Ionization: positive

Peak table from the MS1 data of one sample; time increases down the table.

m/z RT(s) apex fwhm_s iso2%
144.982 797 4.4e5 16 -
177.087 797 7.7e4 30 -
598.068 797 5.0e4 16 -
988.469 799 8.8e4 19 -
152.057 799 6.8e4 53 -
988.705 799 6.1e4 31 -
988.588 800 7.0e4 17 -
988.824 806 1.1e5 8 -
176.139 808 7.5e4 62 -
988.646 808 6.8e4 19 -
988.938 810 5.5e4 12 -
246.181 814 3.4e5 20 -
179.035 814 5.1e4 33 -
136.100 816 1.1e5 17 -
191.077 816 5.7e4 19 -
154.124 817 2.8e5 20 -
199.091 817 1.7e5 19 -
90.094 817 9.6e4 20 -
177.109 817 9.4e4 19 -
129.102 817 8.9e4 28 -
154.130 817 7.5e4 17 -
714.391 817 7.5e4 11 -
366.214 817 6.1e4 19 -
84.081 817 5.4e4 23 -
780.243 817 5.1e4 30 -
779.517 819 1.4e5 34 -
780.062 819 7.2e4 9 -
715.224 819 6.6e4 17 -
164.930 819 4.6e4 62 -
714.641 824 2.1e5 28 -
714.808 825 1.5e5 31 -
779.608 825 1.5e5 26 -
779.790 827 9.9e4 29 -
234.982 827 9.3e4 14 -
857.269 827 6.2e4 46 -
857.168 827 5.9e4 11 -
779.699 828 1.0e5 32 -
857.568 828 7.9e4 34 -
714.474 831 1.3e5 25 -
367.093 831 1.2e5 110 -
779.335 831 9.3e4 26 -
97.991 831 4.6e4 315 -
144.982 833 4.7e5 31 -
714.892 833 1.3e5 25 -
70.065 833 1.2e5 8 -
380.129 833 1.0e5 11 -
476.196 833 6.4e4 11 -
715.307 833 6.2e4 12 -
401.049 833 5.6e4 20 -
141.066 833 4.0e4 420 -
367.134 834 2.5e5 12 -
276.071 834 1.8e5 14 -
779.426 834 1.4e5 32 -
555.146 834 9.6e4 12 -
779.881 834 9.0e4 29 -
84.044 834 8.0e4 14 -
857.469 834 8.0e4 15 -
199.143 834 5.2e4 17 -
322.096 834 4.6e4 12 -
423.032 834 4.2e4 15 -
403.996 834 4.0e4 18 -
194.045 836 1.4e5 14 -
347.072 836 7.0e4 11 -
780.152 836 6.0e4 21 -
779.243 836 5.3e4 14 -
703.078 836 4.4e4 12 -
422.035 836 4.3e4 14 -
714.558 837 1.9e5 11 -
687.110 837 1.8e5 14 -
258.060 837 1.1e5 14 -
212.055 837 9.7e4 14 -
660.172 837 8.7e4 11 -
382.014 837 8.0e4 17 -
714.390 837 7.7e4 8 -
715.142 837 7.7e4 8 -
185.117 837 7.1e4 31 -
709.091 837 6.9e4 11 -
149.023 839 4.3e5 484 -
714.725 839 1.9e5 32 -
286.055 839 1.8e5 15 -
388.022 839 1.3e5 20 -
385.072 839 1.1e5 17 -
75.075 839 9.7e4 11 -
857.368 839 8.3e4 18 -
952.633 839 7.6e4 18 -
175.131 839 7.2e4 29 -
988.706 839 6.2e4 15 -
407.054 839 5.8e4 17 -
322.056 839 5.6e4 14 -
464.003 839 5.2e4 17 -
175.104 839 5.2e4 24 -
339.103 839 4.7e4 14 -
857.768 839 4.5e4 32 -
518.171 840 1.7e5 12 -
528.179 840 4.6e4 11 -
175.125 842 3.3e5 15 -
175.109 842 1.4e5 21 -
185.059 842 6.6e4 26 -
279.093 842 4.8e4 34 -
74.023 842 4.7e4 24 -
